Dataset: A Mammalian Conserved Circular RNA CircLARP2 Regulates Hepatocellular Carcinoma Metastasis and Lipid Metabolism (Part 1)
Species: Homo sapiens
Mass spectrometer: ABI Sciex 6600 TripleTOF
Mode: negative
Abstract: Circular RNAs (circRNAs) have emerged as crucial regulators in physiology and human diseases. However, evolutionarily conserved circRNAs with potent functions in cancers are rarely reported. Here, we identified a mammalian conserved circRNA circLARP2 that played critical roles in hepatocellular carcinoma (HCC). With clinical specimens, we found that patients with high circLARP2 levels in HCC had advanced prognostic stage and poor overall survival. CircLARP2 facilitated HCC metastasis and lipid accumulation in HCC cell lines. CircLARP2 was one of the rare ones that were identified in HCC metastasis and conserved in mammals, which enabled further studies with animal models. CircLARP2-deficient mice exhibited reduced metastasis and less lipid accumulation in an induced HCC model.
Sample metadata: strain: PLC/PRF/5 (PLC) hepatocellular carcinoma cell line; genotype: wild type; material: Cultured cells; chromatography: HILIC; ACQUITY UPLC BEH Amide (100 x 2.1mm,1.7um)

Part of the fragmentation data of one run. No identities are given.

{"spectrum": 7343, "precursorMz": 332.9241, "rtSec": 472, "data": [[78.9618, 100], [128.0364, 41], [96.9666, 33], [218.8919, 33], [129.0368, 25], [141.0686, 25], [152.9981, 25], [185.0593, 25], [186.0546, 25], [211.0021, 25], [113.0738, 16], [141.0619, 16], [142.0717, 16], [146.0484, 16], [236.8975, 16], [241.0114, 16], [74.0222, 8], [82.0328, 8], [142.0835, 8], [148.9615, 8], [170.9989, 8], [204.0673, 8]]}

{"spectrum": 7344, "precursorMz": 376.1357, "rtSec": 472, "data": [[128.0348, 100], [185.0593, 27], [78.9581, 16], [96.9680, 11], [118.0476, 11], [141.0636, 11], [146.0450, 11], [158.9220, 11], [186.0585, 11], [74.0198, 5], [74.0282, 5], [111.0553, 5], [129.0336, 5], [142.0650, 5], [148.9701, 5], [185.0842, 5], [208.1461, 5], [209.0919, 5], [226.9413, 5], [229.0821, 5], [288.8903, 5], [296.0826, 5]]}

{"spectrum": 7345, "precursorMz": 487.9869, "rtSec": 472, "data": [[290.9670, 100], [128.0348, 6], [174.9834, 6], [78.9568, 4], [158.9202, 3], [184.9848, 3]]}

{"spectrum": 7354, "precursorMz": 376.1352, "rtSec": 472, "data": [[78.9594, 100], [128.0364, 100], [118.0506, 60], [184.9905, 60], [141.0653, 40], [146.0383, 20], [157.0587, 20], [166.9749, 20], [181.0613, 20], [185.0459, 20], [195.0855, 20], [275.0924, 20]]}

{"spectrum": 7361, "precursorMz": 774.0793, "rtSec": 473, "data": [[482.0963, 100], [290.9694, 66], [306.0762, 8], [323.0233, 5], [483.1088, 5], [291.9745, 3]]}

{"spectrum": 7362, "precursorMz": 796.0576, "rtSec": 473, "data": [[312.9434, 100], [290.9718, 21], [482.1117, 17], [504.0923, 10], [584.0458, 8], [306.0762, 4], [311.9822, 4], [313.9510, 4], [778.0725, 4]]}

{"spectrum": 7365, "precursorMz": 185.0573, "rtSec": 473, "data": [[78.9581, 100], [96.9721, 21]]}

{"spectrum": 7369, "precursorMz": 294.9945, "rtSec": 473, "data": [[111.0079, 100], [113.0349, 58], [88.0375, 16], [132.0292, 16], [154.9981, 16], [115.0004, 12], [43.0002, 8], [67.0222, 8], [136.9946, 8], [199.0026, 8], [67.0130, 4], [74.0222, 4], [78.9631, 4], [87.0541, 4], [96.0018, 4], [120.9753, 4], [136.9830, 4], [138.9785, 4], [174.9462, 4], [183.0329, 4], [199.0125, 4]]}

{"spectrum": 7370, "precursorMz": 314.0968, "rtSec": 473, "data": [[78.9568, 100], [96.9707, 57], [111.0108, 43], [212.0034, 43], [128.0300, 28], [141.0569, 14], [146.0450, 14], [155.0243, 14]]}

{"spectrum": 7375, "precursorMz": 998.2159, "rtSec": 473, "data": [[290.9694, 100], [998.2177, 98], [78.9593, 11], [402.9887, 11], [558.0911, 11]]}

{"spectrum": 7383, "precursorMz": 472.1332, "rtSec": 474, "data": [[78.9643, 100], [171.0062, 80], [300.0464, 60], [343.0844, 60], [96.9652, 40], [166.9695, 40], [184.9847, 40], [214.0419, 40], [214.0563, 40], [325.0822, 40], [62.9673, 20], [138.9752, 20], [158.9148, 20], [176.9274, 20], [242.1055, 20], [272.9664, 20], [296.9851, 20], [436.1066, 20], [472.1336, 20]]}

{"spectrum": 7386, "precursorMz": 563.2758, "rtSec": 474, "data": [[323.0233, 100], [290.9622, 100], [402.9944, 48], [241.0070, 38], [323.0460, 38], [158.9290, 29], [483.1056, 29], [96.9666, 19], [238.9978, 19], [272.9571, 19], [338.9741, 19], [384.9837, 19], [443.2455, 19], [504.9065, 19], [78.9543, 10], [111.0153, 10], [154.0200, 10], [176.9274, 10], [192.9891, 10], [239.9785, 10], [271.9922, 10], [282.0269, 10]]}

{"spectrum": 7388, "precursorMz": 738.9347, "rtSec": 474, "data": [[738.9395, 100], [402.9944, 60], [392.9147, 27], [414.9001, 21], [526.9241, 21], [494.8691, 13], [494.8879, 13], [290.9669, 8], [312.9384, 8], [403.9964, 8], [426.0157, 8], [640.9612, 8], [312.9558, 4], [323.0334, 4], [370.9268, 4], [384.9754, 4], [404.9968, 4], [414.8600, 4], [494.8347, 4], [526.9498, 4], [541.0352, 4], [720.9227, 4]]}

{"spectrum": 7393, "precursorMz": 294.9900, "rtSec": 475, "data": [[111.0078, 100], [78.9593, 86], [96.9679, 30], [174.9777, 20], [211.0040, 19], [158.9272, 19], [192.9910, 17], [120.9722, 7], [67.0211, 5], [154.9963, 5], [176.9348, 5], [290.9669, 5], [85.0274, 4], [129.0160, 4], [136.9879, 4], [138.9818, 4], [155.0103, 4], [199.0085, 4], [272.9524, 4], [290.9836, 4]]}

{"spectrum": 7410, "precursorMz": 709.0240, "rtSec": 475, "data": [[709.0272, 100], [384.9863, 71], [402.9943, 21], [464.9524, 16], [444.9599, 11], [272.9547, 5], [362.0526, 5], [444.9302, 5], [524.9228, 5], [588.8740, 5], [613.0681, 5], [614.0322, 5], [629.0391, 5], [690.8566, 5]]}

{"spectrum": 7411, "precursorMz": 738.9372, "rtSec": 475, "data": [[738.9278, 100], [414.8971, 93], [402.9971, 57], [526.9078, 26], [392.9202, 19], [494.8627, 19], [312.9606, 11], [323.0206, 11], [640.9503, 11], [720.9036, 11], [312.9457, 7], [384.9836, 7], [404.0047, 7], [405.0051, 7], [426.0184, 7], [607.0743, 7], [640.9716, 7], [290.9549, 4], [425.9981, 4], [494.8940, 4], [494.9128, 4], [508.9115, 4]]}

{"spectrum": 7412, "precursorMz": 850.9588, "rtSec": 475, "data": [[850.9596, 100], [526.9271, 89], [402.9971, 40], [527.9630, 15], [606.8908, 15], [504.9316, 11], [402.9745, 7], [606.8666, 7], [738.9316, 7], [752.9737, 7], [832.9305, 7], [184.9809, 4], [392.9034, 4], [406.9587, 4], [414.8971, 4], [426.0126, 4], [504.0858, 4], [508.9210, 4], [526.8787, 4], [527.9178, 4], [753.0084, 4], [753.9881, 4]]}

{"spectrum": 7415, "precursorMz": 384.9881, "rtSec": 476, "data": [[272.9572, 100], [158.9273, 96], [78.9581, 76], [96.9680, 52], [384.9866, 37], [174.9834, 29], [111.0079, 22], [111.0227, 15], [305.0299, 15], [101.0235, 7], [140.9685, 7], [154.9754, 7], [166.9732, 7], [174.9927, 7], [191.0246, 7], [199.0007, 7], [210.9919, 7], [254.9412, 7], [272.9781, 7], [296.9900, 7]]}

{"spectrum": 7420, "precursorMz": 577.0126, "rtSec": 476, "data": [[402.9917, 100], [577.0175, 61], [384.9839, 44], [323.0310, 30], [533.0186, 18], [305.0226, 15], [158.9255, 12], [208.9863, 9], [111.0212, 8], [244.9254, 8], [272.9572, 6], [78.9594, 5], [190.9742, 4], [96.9680, 4], [290.9719, 3], [403.9937, 2]]}

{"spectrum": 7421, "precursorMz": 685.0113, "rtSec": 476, "data": [[402.9917, 100], [577.0107, 64], [384.9866, 30], [323.0360, 28], [533.0218, 14], [158.9273, 8], [305.0127, 8], [577.0377, 8], [78.9581, 6], [111.0168, 6], [252.9685, 6], [272.9572, 6], [360.9575, 6], [360.9895, 6], [424.9579, 6], [424.9782, 6], [533.0380, 6], [587.0040, 6], [685.0046, 6], [155.0051, 3], [190.9742, 3], [208.9721, 3]]}

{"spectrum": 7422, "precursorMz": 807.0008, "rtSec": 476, "data": [[402.9945, 100], [482.9544, 7], [806.9998, 4]]}

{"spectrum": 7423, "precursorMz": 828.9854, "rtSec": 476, "data": [[402.9945, 100], [504.9446, 93], [828.9900, 19], [406.9533, 5], [403.9796, 3], [403.9937, 3], [482.9482, 3]]}

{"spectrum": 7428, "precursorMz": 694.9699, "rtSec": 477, "data": [[402.9945, 100], [403.9937, 2]]}

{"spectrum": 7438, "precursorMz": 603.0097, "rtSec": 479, "data": [[603.0067, 100], [402.9974, 50], [349.0207, 28], [410.9742, 28], [523.0319, 28], [87.0122, 18], [111.0050, 16], [505.0267, 15], [140.9785, 14], [380.0153, 14], [585.2215, 9], [384.9839, 8], [453.1575, 8], [78.9569, 7], [428.9821, 7], [442.0100, 7], [584.9904, 7], [85.0313, 6], [158.9167, 6], [176.9293, 6], [260.9622, 6], [296.9828, 6]]}

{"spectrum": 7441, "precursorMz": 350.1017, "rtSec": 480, "data": [[128.0333, 100], [134.0259, 42], [171.0780, 33], [78.9581, 21], [86.0216, 18], [127.0890, 11], [221.0615, 11], [120.0114, 9], [153.0694, 9], [176.9406, 9], [41.9991, 6], [158.9292, 6], [96.9611, 4], [174.9482, 4], [208.9844, 4], [211.0676, 4], [218.8941, 4], [245.0574, 4], [88.0363, 2], [109.0770, 2], [126.0205, 2], [127.0463, 2]]}

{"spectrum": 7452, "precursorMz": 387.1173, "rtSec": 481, "data": [[96.9678, 100], [78.9580, 48], [126.0518, 9], [199.1055, 6], [289.1432, 4], [271.1259, 2], [387.1202, 2], [199.1233, 2]]}

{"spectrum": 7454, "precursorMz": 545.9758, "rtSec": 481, "data": [[426.0182, 100], [447.9999, 100], [346.0601, 75], [403.0025, 75], [78.9580, 50], [176.9403, 50], [323.0154, 50], [424.9602, 50], [424.9834, 50], [272.9591, 25], [305.0050, 25], [312.9356, 25], [323.0305, 25], [328.0299, 25], [350.1025, 25], [384.9723, 25], [408.0051, 25], [425.9746, 25], [426.0385, 25], [429.9949, 25], [503.0039, 25], [509.9673, 25]]}

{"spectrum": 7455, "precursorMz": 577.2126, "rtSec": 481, "data": [[176.9328, 100], [402.9827, 64], [352.9583, 33], [384.9778, 29], [78.9605, 16], [254.9880, 16], [323.0280, 16], [96.9692, 13], [158.9200, 13], [305.0172, 13], [111.0211, 10], [272.9499, 10], [401.0163, 10], [533.0081, 10], [78.9518, 7], [208.9860, 7], [256.0055, 7], [346.0575, 7], [385.9793, 7], [400.9853, 7], [404.0073, 7], [78.9655, 3]]}

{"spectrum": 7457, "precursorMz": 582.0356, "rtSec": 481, "data": [[402.9912, 100], [323.0229, 51], [579.0268, 43], [254.9902, 26], [405.9980, 12], [404.9964, 10], [384.9833, 8], [403.9960, 8], [158.9271, 7], [111.0181, 6], [305.0221, 6], [324.0289, 5], [326.0378, 4], [580.0314, 3], [325.0363, 3], [96.9678, 3], [255.9897, 2], [78.9568, 2]]}

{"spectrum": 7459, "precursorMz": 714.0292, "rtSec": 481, "data": [[424.9892, 100], [616.0599, 69], [402.9883, 29], [408.0221, 29], [616.9670, 29], [616.9984, 22], [328.0401, 14], [384.9778, 14], [698.8715, 14], [78.9555, 7], [111.0166, 7], [134.0517, 7], [287.0087, 7], [390.8865, 7], [403.9988, 7], [406.9556, 7], [440.9436, 7], [530.9113, 7], [538.9058, 7], [578.9693, 7], [579.0302, 7], [600.9821, 7]]}

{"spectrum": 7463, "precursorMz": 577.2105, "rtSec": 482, "data": [[176.9347, 100], [402.9996, 83], [352.9662, 36], [78.9618, 27], [254.9948, 23], [323.0280, 23], [158.9253, 18], [272.9568, 18], [384.9723, 14], [96.9678, 9], [190.9739, 9], [401.0078, 9], [533.0211, 9], [111.0122, 5], [111.0255, 5], [118.0505, 5], [166.9766, 5], [192.9831, 5], [208.9799, 5], [244.9206, 5], [256.0009, 5], [290.9619, 5]]}

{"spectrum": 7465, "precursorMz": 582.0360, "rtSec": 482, "data": [[402.9940, 100], [323.0255, 54], [579.0200, 42], [254.9880, 29], [405.9980, 9], [305.0123, 9], [404.0016, 8], [404.9992, 8], [384.9889, 6], [111.0196, 6], [158.9253, 5], [324.0364, 5], [96.9706, 3], [326.0301, 3], [78.9568, 3], [325.0338, 3], [256.9979, 2], [580.0247, 2], [290.9595, 2]]}

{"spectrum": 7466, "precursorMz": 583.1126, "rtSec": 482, "data": [[402.9940, 100], [579.0200, 78], [406.0009, 45], [323.0280, 34], [405.0020, 31], [407.0066, 25], [387.1119, 18], [403.9904, 18], [158.9271, 15], [254.9813, 15], [325.0262, 15], [111.0196, 11], [256.9934, 11], [324.0263, 11], [78.9555, 7], [160.9351, 7], [255.9830, 7], [257.9990, 7], [290.9691, 7], [291.9670, 7], [305.0197, 7], [307.0181, 7]]}

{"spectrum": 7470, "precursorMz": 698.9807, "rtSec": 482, "data": [[600.9890, 100], [424.9718, 96], [601.9918, 10], [312.9480, 6], [323.0103, 3], [356.9345, 3], [381.9703, 3], [402.9883, 3], [406.9528, 3], [410.9679, 3], [425.9688, 3], [425.9978, 3], [680.9092, 3]]}

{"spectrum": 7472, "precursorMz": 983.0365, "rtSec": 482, "data": [[579.0200, 100], [402.9912, 6], [431.0153, 6], [580.0212, 6], [755.0452, 6], [323.0154, 4], [577.1990, 4], [756.0648, 4], [259.0269, 2], [305.0123, 2], [431.0270, 2], [499.0379, 2], [755.0027, 2], [755.0799, 2]]}

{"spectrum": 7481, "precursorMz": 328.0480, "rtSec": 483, "data": [[110.0241, 100], [111.0050, 51], [128.0364, 27], [266.0464, 26], [328.0482, 17], [172.0424, 15], [154.9964, 14], [222.0570, 12], [43.0012, 9], [172.0626, 8], [178.0469, 8], [240.0504, 7], [196.0602, 5], [154.0323, 4], [178.0657, 3], [310.0272, 3], [67.0200, 2], [85.0288, 2], [86.0229, 2], [216.0511, 2]]}

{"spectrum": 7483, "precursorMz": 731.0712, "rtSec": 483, "data": [[327.0514, 100], [402.9918, 88], [328.0432, 65], [649.1303, 6], [329.0594, 3], [111.0227, 2], [158.9291, 2], [327.0183, 2], [384.9812, 2], [407.0157, 2], [408.0028, 2], [632.9540, 2]]}

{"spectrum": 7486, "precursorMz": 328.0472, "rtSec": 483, "data": [[111.0078, 100], [110.0284, 87], [266.0507, 49], [128.0363, 44], [172.0477, 39], [154.9962, 33], [222.0588, 27], [43.0002, 20], [178.0654, 7], [67.0164, 5], [85.0325, 5], [154.0251, 5], [178.0467, 5], [196.0560, 5], [240.0480, 5], [310.0441, 5], [78.9580, 3], [96.9706, 3], [131.0863, 3], [136.9945, 3], [150.0420, 3], [152.0834, 3]]}

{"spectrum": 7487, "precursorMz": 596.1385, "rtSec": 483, "data": [[433.0979, 100], [596.1420, 99], [304.0634, 66], [128.0331, 50], [401.1233, 47], [467.0938, 35], [352.9664, 27], [111.0063, 22], [435.1151, 22], [78.9568, 16], [160.0078, 16], [172.0422, 16], [176.9328, 16], [266.0438, 16], [272.9476, 16], [286.0502, 16], [314.8975, 16], [328.0453, 16], [383.1165, 16], [415.0887, 16], [143.0464, 11], [153.0640, 11]]}

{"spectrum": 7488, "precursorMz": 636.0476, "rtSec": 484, "data": [[636.0397, 100], [323.0281, 38], [312.0142, 21], [384.9779, 9], [402.9969, 6], [293.9922, 3], [391.9792, 2], [78.9618, 2], [176.9403, 2], [96.9693, 1], [324.0290, 1], [328.0529, 1], [538.1788, 1], [634.0496, 1], [196.0167, 1], [211.0080, 1], [272.9592, 1], [330.0079, 1], [402.0103, 1], [433.1096, 1], [467.0725, 1], [537.9539, 1]]}

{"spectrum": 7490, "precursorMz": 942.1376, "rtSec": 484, "data": [[924.1086, 100], [328.0377, 99], [844.1401, 88], [924.1556, 58], [426.0154, 45], [408.0137, 35], [649.1044, 28], [939.1667, 21], [329.0488, 14], [407.9910, 14], [515.1113, 14], [595.0721, 14], [798.0745, 14], [844.1809, 14], [925.1084, 14], [939.1150, 14], [939.1968, 14]]}

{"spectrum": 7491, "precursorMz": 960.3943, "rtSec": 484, "data": [[942.1144, 100], [943.0980, 14], [924.1129, 10], [942.3344, 10], [942.4034, 10], [943.1239, 10], [943.1498, 10], [426.0734, 5], [595.0618, 5], [826.2323, 5], [826.2687, 5], [924.1470, 5], [942.0454, 5], [943.3655, 5], [957.2352, 5], [957.3483, 5]]}

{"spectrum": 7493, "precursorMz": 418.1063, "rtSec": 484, "data": [[240.0523, 100], [110.0240, 88], [128.0379, 51], [96.9582, 37], [187.0736, 17], [176.9347, 15], [111.0093, 14], [302.0503, 13], [216.0487, 12], [284.0409, 12], [196.0619, 12], [169.0639, 7], [284.1001, 6], [127.0540, 6], [172.0624, 6], [78.9593, 3], [111.0285, 3], [146.0483, 3], [158.9254, 3], [212.0278, 3], [96.0100, 3], [115.0033, 3]]}

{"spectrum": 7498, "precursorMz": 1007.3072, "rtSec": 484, "data": [[942.1187, 100], [605.1852, 6], [748.2383, 6], [790.2262, 6], [924.1599, 6], [943.0850, 6], [943.1454, 6], [943.1800, 6], [96.9665, 3], [194.9460, 3], [402.9885, 3], [408.0137, 3], [426.0067, 3], [545.1674, 3], [706.2311, 3], [706.2610, 3], [790.2460, 3], [790.2815, 3], [807.0828, 3], [808.2608, 3], [844.1442, 3], [908.9138, 3]]}

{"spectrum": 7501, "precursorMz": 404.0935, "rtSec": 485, "data": [[158.9238, 100], [78.9594, 65], [111.0198, 37], [112.0244, 21], [385.9909, 19], [273.9657, 15], [272.9596, 15], [306.0173, 11], [324.0294, 7], [155.0454, 7], [96.9694, 7], [160.9282, 5], [176.9349, 5], [128.0333, 4], [96.0115, 3], [173.0538, 3], [168.0261, 3], [291.9771, 3], [174.9834, 2]]}

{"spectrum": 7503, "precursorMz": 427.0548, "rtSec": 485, "data": [[329.0569, 100], [128.0364, 58], [78.9594, 47], [158.9256, 40], [306.0640, 31], [328.0482, 23], [143.0482, 22], [304.0589, 20], [134.0487, 19], [272.0897, 15], [327.0463, 13], [409.0167, 12], [135.0527, 11], [179.0439, 9], [96.9666, 8], [153.0642, 8], [175.0225, 8], [210.0949, 8], [254.0738, 8], [272.9572, 8], [111.0079, 7], [160.0062, 7]]}

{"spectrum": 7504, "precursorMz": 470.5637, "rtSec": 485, "data": [[78.9581, 100], [339.0778, 28], [100.0022, 26], [408.0029, 20], [158.9256, 14], [96.9708, 13], [175.0150, 11], [329.0518, 9], [419.0406, 9], [134.0470, 7], [143.0432, 7], [304.0614, 7], [328.0432, 7], [357.0811, 7], [371.0515, 7], [389.0613, 7], [426.0217, 7], [128.0349, 4], [135.0445, 4], [197.0570, 4], [272.9480, 4], [354.8224, 4]]}

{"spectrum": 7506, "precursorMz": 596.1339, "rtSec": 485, "data": [[467.0944, 100], [433.1013, 84], [596.1255, 73], [352.9615, 52], [304.0589, 39], [353.9733, 39], [401.1323, 39], [128.0349, 26], [176.9331, 26], [176.9443, 26], [254.0715, 26], [272.9294, 26], [286.0434, 26], [371.0569, 26], [383.1197, 26], [389.0557, 26], [401.1491, 26], [435.1039, 26], [435.1214, 26], [515.0960, 26], [578.0172, 26], [96.9680, 13]]}

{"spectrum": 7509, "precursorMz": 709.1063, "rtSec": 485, "data": [[691.0049, 100], [572.1540, 80], [254.9548, 40], [384.9784, 40], [396.1134, 40], [593.0453, 40], [611.0628, 40], [652.0872, 40], [690.9828, 40], [691.0419, 40], [410.9771, 20], [495.1008, 20], [515.0960, 20], [573.1257, 20], [592.8948, 20], [594.0175, 20], [595.0522, 20], [611.0142, 20], [613.0686, 20], [613.0930, 20], [648.9299, 20], [665.2135, 20]]}

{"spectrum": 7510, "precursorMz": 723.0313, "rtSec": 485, "data": [[723.0412, 100], [625.0566, 30], [305.0202, 6], [384.9922, 6], [399.0075, 6], [611.0524, 6], [709.1064, 6], [403.0003, 4], [416.9894, 4], [690.9828, 4], [709.0803, 4], [254.9548, 2], [323.0184, 2], [527.9506, 2], [572.1237, 2], [572.1641, 2], [595.0728, 2], [625.0988, 2], [629.0679, 2], [643.0586, 2], [687.1983, 2], [691.0271, 2]]}

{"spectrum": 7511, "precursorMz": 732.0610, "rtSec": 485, "data": [[328.0457, 100], [402.9862, 87], [305.0177, 9], [327.0565, 9], [329.0492, 9], [403.9938, 9], [625.0566, 9], [723.0298, 9], [96.9666, 4], [278.9678, 4], [384.9757, 4], [390.8899, 4], [407.9972, 4], [535.9423, 4], [584.9734, 4], [634.0540, 4], [634.6981, 4], [709.1102, 4]]}

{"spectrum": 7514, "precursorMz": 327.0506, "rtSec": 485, "data": [[96.9680, 100], [78.9606, 75], [111.0109, 59], [128.0364, 31], [140.9802, 25], [155.0017, 25], [171.0522, 25], [265.0526, 25], [110.0286, 18], [122.9648, 18], [211.0063, 18], [229.0099, 18], [327.0488, 18], [155.0174, 12], [221.0573, 12], [260.9622, 12], [42.0018, 6], [59.0162, 6], [138.9770, 6], [140.9869, 6], [222.0423, 6], [240.0526, 6]]}

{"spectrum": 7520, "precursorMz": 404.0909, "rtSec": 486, "data": [[158.9256, 100], [78.9594, 71], [111.0213, 32], [112.0229, 19], [272.9549, 17], [385.9882, 17], [273.9634, 14], [324.0294, 11], [96.9694, 11], [306.0198, 9], [128.0349, 8], [160.9246, 6], [146.0451, 4], [176.9349, 3], [192.9893, 3], [155.0454, 3], [290.9719, 2], [193.9880, 2], [274.9644, 2]]}

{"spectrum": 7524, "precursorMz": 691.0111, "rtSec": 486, "data": [[691.0049, 100], [593.0316, 22], [384.9784, 13], [176.9349, 4], [305.0202, 3], [287.0043, 2], [111.0168, 2], [254.9929, 2], [481.0142, 2], [158.9220, 1], [272.9572, 1], [352.9615, 1], [366.9757, 1], [402.9862, 1], [576.0392, 1], [577.0109, 1], [579.0006, 1], [594.0312, 1], [672.9916, 1], [78.9594, 1], [96.9721, 1], [192.9971, 1]]}

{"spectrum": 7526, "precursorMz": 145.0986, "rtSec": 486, "data": [[78.9593, 100]]}

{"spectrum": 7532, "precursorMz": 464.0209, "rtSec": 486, "data": [[143.0431, 100], [209.0065, 79], [96.9749, 77], [150.0387, 63], [287.9929, 63], [112.0392, 50], [158.9255, 50], [78.9568, 38], [166.9749, 38], [190.0160, 38], [344.0376, 38], [84.0417, 25], [134.0470, 25], [156.0372, 25], [175.0149, 25], [253.9997, 25], [285.9839, 25], [384.9948, 25], [150.0490, 13], [158.9343, 13], [176.9292, 13], [184.9943, 13]]}

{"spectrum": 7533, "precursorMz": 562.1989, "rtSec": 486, "data": [[447.1710, 100], [544.1807, 61], [446.1761, 41], [128.0364, 23], [403.1524, 23], [500.1659, 23], [518.1682, 23], [185.0650, 18], [209.0065, 18], [323.0334, 18], [384.1598, 18], [429.1566, 18], [518.2001, 18], [78.9618, 12], [96.9638, 12], [166.9749, 12], [184.0704, 12], [185.0516, 12], [198.0839, 12], [199.0760, 12], [241.0070, 12], [270.1091, 12]]}

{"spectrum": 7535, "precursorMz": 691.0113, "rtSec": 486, "data": [[691.0156, 100], [593.0245, 25], [384.9810, 24], [287.0042, 4], [305.0151, 4], [594.0343, 3], [672.9985, 3], [174.9796, 2], [481.0016, 2], [578.9834, 2], [611.0208, 2], [111.0168, 2], [158.9219, 2], [176.9348, 2], [254.9972, 2], [272.9641, 2], [352.9561, 2], [446.9392, 2], [481.0231, 2], [611.0416, 2], [688.8270, 2], [78.9543, 1]]}

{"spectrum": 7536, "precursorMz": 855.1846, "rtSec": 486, "data": [[855.1830, 100], [775.2255, 40], [691.0046, 6], [599.1859, 4], [776.2078, 3], [384.9755, 1], [593.0211, 1]]}

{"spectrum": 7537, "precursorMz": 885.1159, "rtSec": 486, "data": [[885.1080, 100], [855.1707, 4], [408.0111, 3], [426.0215, 2], [690.9898, 2], [775.1786, 2], [798.0948, 2], [867.0954, 2], [691.0230, 1], [775.2099, 1], [855.2446, 1], [882.3344, 1], [270.9712, 1], [384.9727, 1], [402.0190, 1], [458.0702, 1], [476.0865, 1], [538.0357, 1], [538.0520, 1], [556.0648, 1], [593.0211, 1], [599.1997, 1]]}
